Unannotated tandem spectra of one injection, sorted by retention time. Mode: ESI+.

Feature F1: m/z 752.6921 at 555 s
• 88.1136,24
• 711.5600,1
• 735.4977,1
• 752.6877,100

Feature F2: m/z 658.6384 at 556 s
• 360.3527,14
• 640.6292,100
• 658.6471,19

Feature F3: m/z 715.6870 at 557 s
• 59.0625,3
• 59.0669,1
• 88.1181,2
• 165.0924,2
• 324.3170,2
• 370.3575,9
• 445.1899,3
• 445.2066,5
• 459.3418,1
• 698.6144,6
• 715.6777,100

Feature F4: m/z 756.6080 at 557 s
• 88.1126,1
• 184.0735,2
• 264.2620,1
• 337.2383,9
• 337.2564,1
• 365.1377,2
• 366.1467,2
• 369.3594,1
• 397.3050,1
• 441.3254,1
• 644.5409,5
• 687.5835,1
• 696.5822,17
• 738.6150,1
• 739.6241,1
• 756.6121,100

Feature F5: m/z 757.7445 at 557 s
• 100.1112,35
• 102.1331,1
• 184.0737,3
• 281.0512,3
• 337.2432,5
• 337.2682,2
• 338.2494,5
• 429.0938,2
• 503.1146,4
• 517.4075,4
• 591.7913,3
• 637.5301,4
• 644.5430,1
• 669.5583,8
• 697.5880,16
• 739.6741,2
• 757.7391,100

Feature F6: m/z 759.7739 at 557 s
• 100.1120,5
• 102.1280,17
• 184.0721,100
• 185.0751,4
• 281.0512,5
• 282.0471,4
• 429.0878,7
• 640.6212,9
• 655.8453,4
• 658.6450,16
• 696.6192,6
• 759.7841,6

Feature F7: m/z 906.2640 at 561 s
• 147.0652,1
• 207.0324,1
• 221.0842,3
• 266.9990,1
• 281.0509,3
• 295.1030,1
• 341.0171,4
• 355.0695,10
• 369.1219,1
• 415.0386,1
• 429.0876,16
• 489.0526,1
• 503.1073,2
• 577.1285,1
• 889.2297,1
• 906.2574,100

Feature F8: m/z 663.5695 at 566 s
• 102.1281,2
• 135.1170,2
• 147.1184,2
• 149.1331,2
• 161.1323,3
• 179.1419,2
• 233.2280,2
• 243.2135,2
• 277.2153,12
• 295.2267,30
• 369.3518,97
• 495.2645,5
• 551.3256,6
• 562.4039,6
• 576.4159,10
• 607.3959,6
• 663.5628,100

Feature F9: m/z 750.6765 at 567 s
• 88.1131,100
• 451.3748,15
• 453.4006,7
• 477.3938,17
• 479.4159,18
• 491.4054,6
• 493.4255,14
• 505.4220,8
• 507.4394,8
• 521.4615,6
• 535.4623,5
• 549.4863,64
• 561.4851,6
• 563.5086,11
• 577.5150,5
• 715.5871,14
• 715.6183,4
• 733.6188,8

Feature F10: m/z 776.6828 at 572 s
• 88.1128,2
• 264.2682,3
• 477.3861,2
• 479.4089,9
• 481.4251,2
• 502.5009,3
• 503.4080,8
• 505.4284,2
• 519.4404,3
• 522.5235,2
• 531.4402,1
• 533.4597,2
• 547.4738,1
• 575.5036,29
• 716.4644,3
• 758.7379,18
• 759.6527,1
• 776.6758,100

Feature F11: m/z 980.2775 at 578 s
• 147.0647,1
• 207.0320,1
• 221.0836,3
• 281.0509,6
• 291.2317,1
• 295.1035,1
• 341.0179,3
• 355.0700,7
• 369.1225,1
• 415.0373,2
• 429.0878,10
• 503.1076,8
• 655.4922,1
• 963.2516,2
• 963.7248,11
• 980.2773,100

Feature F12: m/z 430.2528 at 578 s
• 88.1140,100
• 102.1288,56
• 103.1271,4
• 165.0900,21
• 166.0939,9
• 192.1138,4
• 333.2957,5
• 370.2628,4
• 384.3344,8
• 413.3459,9

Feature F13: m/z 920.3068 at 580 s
• 207.0289,6
• 221.0857,14
• 295.1033,8
• 369.1178,12
• 467.3632,6
• 575.5007,9
• 603.5436,6
• 735.6573,10
• 757.6254,12
• 763.6247,6
• 775.6427,9
• 775.6678,5
• 835.6401,5
• 860.5312,10
• 860.5897,6
• 860.6157,4
• 884.5343,5
• 920.3182,100

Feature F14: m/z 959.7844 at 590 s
• 59.0632,4
• 874.6910,82
• 899.7011,19
• 900.6750,2
• 901.7150,7
• 959.7808,100

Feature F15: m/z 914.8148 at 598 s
• 88.1135,24
• 601.5169,5
• 603.5334,45
• 615.4965,3
• 897.7527,9
• 914.8054,100

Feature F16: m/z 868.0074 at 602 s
• 88.1136,69
• 89.1152,43
• 116.1439,5
• 562.7975,11
• 563.7940,100
• 563.8278,4
• 564.8032,82
• 565.8080,64
• 566.8010,10
• 578.5089,31
• 579.5081,13
• 580.5228,17
• 580.5533,4
• 611.8662,77
• 612.8707,25
• 613.8870,8

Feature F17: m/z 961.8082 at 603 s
• 59.0626,3
• 876.7064,71
• 901.7034,22
• 903.7249,8
• 926.7913,6
• 944.7977,3
• 961.7966,100

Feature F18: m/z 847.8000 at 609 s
• 263.2376,7
• 547.4709,47
• 548.4736,70
• 549.4852,76
• 550.4880,100
• 551.5012,6
• 552.5065,12
• 573.4852,64
• 574.4887,96
• 575.5011,57
• 576.5037,86
• 577.5172,6
• 578.5217,13
• 601.5174,36
• 602.5204,72
• 604.5349,6
• 812.7201,10
• 830.7290,46

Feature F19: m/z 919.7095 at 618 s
• 88.1133,100
• 89.1161,12
• 604.5364,2
• 853.7219,3
• 916.9072,3
• 919.7101,37

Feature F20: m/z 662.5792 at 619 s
• 161.1336,2
• 243.2077,2
• 365.3200,15
• 367.3359,15
• 369.3531,100
• 645.5572,3
• 662.5862,40

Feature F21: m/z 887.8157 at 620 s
• 563.5034,6
• 564.5087,9
• 576.5071,7
• 587.5042,27
• 588.5067,47
• 589.5193,49
• 590.5217,100
• 591.5328,20
• 592.5381,32
• 599.5030,30
• 600.5071,61
• 601.5161,14
• 602.5215,36
• 604.5374,5
• 614.5238,10
• 852.7538,8
• 869.8481,25
• 870.7628,54

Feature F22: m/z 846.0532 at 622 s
• 369.3459,28
• 546.5450,8
• 548.5910,17
• 549.4955,8
• 758.5776,10
• 828.8071,100
• 828.8334,10

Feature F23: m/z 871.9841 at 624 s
• 550.5004,37
• 572.4857,25
• 572.5928,20
• 573.4874,25
• 574.4721,57
• 574.4980,75
• 574.5813,20
• 575.4946,36
• 576.5178,100
• 597.4926,49
• 598.4920,30
• 598.5030,31
• 598.5905,21
• 600.5018,70
• 784.5953,30
• 854.7091,65
• 854.7358,43
• 854.8245,19

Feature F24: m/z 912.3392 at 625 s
• 589.5200,3
• 591.5323,18
• 601.5120,2
• 603.5281,3
• 606.8495,8
• 607.8550,85
• 608.8602,100
• 609.8664,91
• 610.8741,66
• 611.8777,49
• 612.8859,28
• 613.5203,5
• 613.8893,11
• 625.5170,4
• 894.8654,11
• 895.7703,5

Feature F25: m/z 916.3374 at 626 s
• 610.8745,7
• 611.8804,57
• 612.8871,54
• 613.8930,24
• 614.8952,3
• 916.3398,100

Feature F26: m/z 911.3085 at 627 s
• 603.5413,1
• 605.8446,1
• 606.8489,13
• 607.8583,17
• 608.8586,16
• 609.8654,11
• 610.8751,9
• 611.8727,7
• 611.9022,1
• 612.8896,4
• 649.4968,1
• 818.5196,1
• 832.5291,2
• 836.5321,1
• 848.5521,1
• 894.6459,1
• 905.7522,12
• 911.3043,100

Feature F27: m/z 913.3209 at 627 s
• 591.5323,16
• 592.5376,11
• 608.8597,19
• 609.8633,23
• 610.8685,14
• 611.8760,11
• 612.8834,7
• 613.5143,3
• 613.8935,4
• 614.5109,3
• 614.6313,3
• 625.5128,4
• 626.5248,4
• 894.8692,11
• 895.7744,3
• 895.8751,3
• 896.7878,2
• 913.3187,100

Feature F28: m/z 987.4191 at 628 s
• 88.1129,12
• 102.1286,2
• 625.5253,1
• 829.7355,3
• 882.8358,2
• 893.7631,2
• 905.7540,57
• 927.6870,2
• 987.4240,100

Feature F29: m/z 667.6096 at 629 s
• 161.1320,2
• 162.1360,2
• 369.3511,25
• 370.3558,78
• 371.3590,100
• 372.3614,46
• 650.5871,2
• 667.6129,73

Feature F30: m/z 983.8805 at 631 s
• 577.5248,4
• 603.5323,4
• 640.4948,4
• 641.4971,5
• 701.5393,3
• 855.7535,2
• 881.7620,9
• 882.7586,100
• 932.7667,6
• 966.7411,4
• 966.7818,2
• 983.8832,52

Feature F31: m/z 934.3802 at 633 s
• 60.0831,3
• 74.0975,7
• 102.1281,100
• 563.2286,2
• 613.8823,4
• 613.9047,5
• 629.9221,11
• 916.8906,3
• 917.7712,3
• 931.7609,2
• 934.3813,38

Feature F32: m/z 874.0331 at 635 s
• 574.5143,31
• 575.4883,35
• 575.5104,16
• 576.5071,82
• 576.6052,47
• 577.5287,20
• 578.5162,36
• 594.6052,22
• 599.4860,9
• 599.5073,31
• 600.5056,100
• 600.5327,15
• 602.5075,9
• 602.5300,18
• 617.6299,24
• 856.7489,31
• 856.8448,17
• 856.8576,26

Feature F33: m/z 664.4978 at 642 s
• 259.2432,3
• 367.3296,2
• 369.3513,100
• 377.2524,2
• 496.2699,3
• 577.4184,5
• 608.3906,5
• 629.5323,9
• 646.5392,2
• 647.5549,4

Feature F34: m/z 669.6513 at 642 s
• 147.1173,2
• 161.1326,3
• 369.3517,22
• 370.3554,83
• 371.3587,100
• 372.3623,47

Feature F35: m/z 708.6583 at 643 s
• 59.0628,10
• 60.0839,5
• 88.1128,6
• 161.1312,1
• 243.2075,1
• 369.3539,44
• 593.5145,6
• 593.5698,1
• 691.4568,2
• 691.7159,5
• 706.3791,1
• 708.6544,100

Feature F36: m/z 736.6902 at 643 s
• 88.0779,2
• 88.1132,74
• 179.0000,4
• 369.3472,2
• 431.2738,10
• 433.2477,2
• 449.2958,2
• 611.2488,2
• 683.5635,3
• 701.5762,24
• 701.7621,3
• 719.6088,3
• 719.7491,2
• 736.6938,100

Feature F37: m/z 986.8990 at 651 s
• 100.1144,5
• 102.1274,5
• 137.0426,3
• 369.3594,6
• 603.5500,2
• 871.7800,7
• 872.7993,5
• 948.7394,7
• 969.9851,2
• 986.8979,100

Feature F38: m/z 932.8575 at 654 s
• 88.1110,1
• 575.4902,1
• 575.5101,1
• 577.5118,2
• 603.5306,14
• 604.5350,1
• 605.5386,2
• 607.5530,1
• 608.5710,1
• 630.5639,1
• 631.5635,5
• 632.5661,3
• 633.5768,20
• 634.5799,1
• 635.5939,8
• 659.5936,3
• 915.8371,1
• 932.8575,100

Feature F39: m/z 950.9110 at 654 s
• 60.0833,1
• 102.1285,25
• 950.9051,100

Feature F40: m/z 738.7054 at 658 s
• 88.1134,27
• 355.3445,1
• 369.3488,2
• 370.3517,2
• 433.2701,2
• 433.2884,1
• 439.3796,2
• 450.4102,1
• 483.2448,1
• 521.4659,2
• 580.5391,7
• 678.5138,2
• 685.5873,1
• 703.5820,13
• 721.4888,1
• 721.5791,3
• 721.6802,2
• 738.7036,100

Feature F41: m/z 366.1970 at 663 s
• 88.1126,82
• 102.1330,3
• 139.0125,2
• 201.0437,12
• 279.0930,100
• 331.2573,7
• 349.2535,3
• 366.1965,35

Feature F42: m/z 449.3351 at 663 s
• 59.0634,54
• 59.0875,2
• 88.1146,4
• 102.1276,18
• 350.3393,5
• 362.2252,2
• 366.2585,5
• 389.0436,4
• 449.3368,100

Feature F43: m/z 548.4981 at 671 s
• 88.1120,3
• 102.1286,5
• 107.0490,14
• 149.0592,31
• 163.1112,4
• 167.0695,17
• 205.1182,3
• 219.1736,2
• 317.1122,3
• 359.3420,3
• 419.3520,75
• 475.4171,100
• 489.2531,4
• 531.2935,2
• 531.3458,3
• 531.4756,14
• 548.5024,98

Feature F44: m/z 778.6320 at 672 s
• 116.1439,4
• 193.0158,3
• 221.0466,15
• 237.0416,3
• 461.2921,6
• 473.3311,27
• 489.3254,4
• 491.3458,2
• 579.5294,3
• 713.5705,4
• 725.6027,8
• 731.5772,5
• 743.6223,100
• 761.6315,10

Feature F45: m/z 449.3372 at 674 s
• 59.0632,48
• 88.1148,2
• 102.1277,14
• 149.0220,1
• 350.3464,2
• 431.8885,2
• 449.3386,100

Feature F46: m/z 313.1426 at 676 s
• 65.0399,2
• 74.0976,2
• 88.1124,6
• 91.0553,83
• 102.1301,8
• 105.0291,3
• 121.0252,3
• 147.1157,2
• 149.0229,100
• 187.0327,5
• 205.0866,30
• 212.1329,3
• 229.1160,2
• 239.0740,7
• 254.1503,2
• 269.0361,7
• 296.2220,3
• 313.1430,55

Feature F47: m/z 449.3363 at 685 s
• 59.0621,48
• 88.1117,1
• 102.1273,5
• 350.3443,1
• 366.1783,1
• 366.2171,2
• 449.3412,100

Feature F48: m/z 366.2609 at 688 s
• 88.1130,88
• 102.1277,3
• 201.0459,8
• 265.1661,2
• 279.0922,100
• 279.1813,2
• 331.2545,2
• 349.2508,2
• 349.2732,2
• 366.2648,21

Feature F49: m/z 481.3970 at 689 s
• 88.1132,60
• 89.1159,27
• 90.1178,4
• 102.1288,4
• 316.9388,3
• 317.2115,1
• 342.2613,1
• 380.2602,6
• 394.2437,4
• 413.2651,22
• 464.3754,2
• 481.3989,100

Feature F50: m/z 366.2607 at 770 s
• 88.1130,71
• 201.0455,11
• 279.0930,100
• 279.1801,2
• 331.2502,4
• 366.2628,17

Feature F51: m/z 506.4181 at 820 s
• 88.1130,20
• 102.1287,5
• 116.1435,100
• 506.4209,44

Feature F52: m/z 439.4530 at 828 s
• 88.1133,100
• 89.1172,4
• 102.1285,10
• 269.0701,2
• 352.2298,3
• 352.3584,14
• 357.1525,3
• 398.3011,3

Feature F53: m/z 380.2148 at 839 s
• 60.0833,3
• 88.1135,16
• 102.1287,100
• 195.1215,3
• 201.0480,5
• 259.9402,3
• 279.0922,46
• 293.1686,3
• 293.2021,4
• 297.1721,5
• 297.1945,3
• 301.8748,5
• 320.0087,3
• 338.9683,3
• 363.2664,3
• 363.2997,3
• 363.3196,4
• 380.2172,60

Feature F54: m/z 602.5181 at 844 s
• 88.1129,49
• 217.1234,2
• 385.3215,2
• 525.2109,3
• 602.5159,100

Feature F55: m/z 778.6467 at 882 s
• 193.0161,3
• 209.0096,2
• 221.0472,17
• 237.0424,4
• 461.2922,6
• 473.3288,27
• 489.3240,3
• 491.3387,4
• 713.5728,3
• 725.6081,10
• 731.5866,3
• 743.6220,94
• 760.6504,3
• 761.6336,13
• 778.6575,100

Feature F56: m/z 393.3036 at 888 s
• 57.0726,3
• 71.0875,5
• 113.1332,3
• 114.1360,2
• 149.0222,100
• 150.0258,93
• 151.0283,52
• 167.0332,10
• 168.0371,11
• 169.0382,9
• 262.1527,2
• 263.1538,3
• 280.1631,7
• 281.1642,10

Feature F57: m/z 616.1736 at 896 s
• 102.1278,3
• 269.0026,1
• 282.0127,1
• 283.0155,2
• 407.8433,1
• 413.2640,1
• 451.8179,1
• 493.9539,1
• 498.1589,2
• 511.8904,1
• 538.1706,2
• 551.3372,1
• 556.1658,1
• 557.1621,11
• 565.3364,2
• 581.3702,3
• 599.3901,1
• 616.1755,100

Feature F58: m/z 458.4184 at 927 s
• 88.1136,100
• 102.1297,2
• 173.0412,2
• 286.1729,3
• 315.1821,2
• 397.3018,2
• 398.2942,18
• 441.3186,3
• 458.4209,76

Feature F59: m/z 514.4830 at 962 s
• 88.1135,83
• 102.1272,3
• 413.2657,49
• 497.3879,2
• 514.4832,100

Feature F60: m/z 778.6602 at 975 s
• 193.0166,3
• 209.0124,2
• 221.0474,17
• 237.0430,4
• 461.2922,6
• 473.3299,29
• 489.3218,3
• 491.3415,4
• 713.5767,3
• 725.6088,11
• 731.5866,3
• 743.6202,96
• 760.6552,2
• 761.6307,14
• 778.6559,100

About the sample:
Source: Homo sapiens
This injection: treatment: peak exercise; method: reversed-phase LC-MS, positive mode, QTOF; material: plasma; clinical group: scleroderma with PAH
Study: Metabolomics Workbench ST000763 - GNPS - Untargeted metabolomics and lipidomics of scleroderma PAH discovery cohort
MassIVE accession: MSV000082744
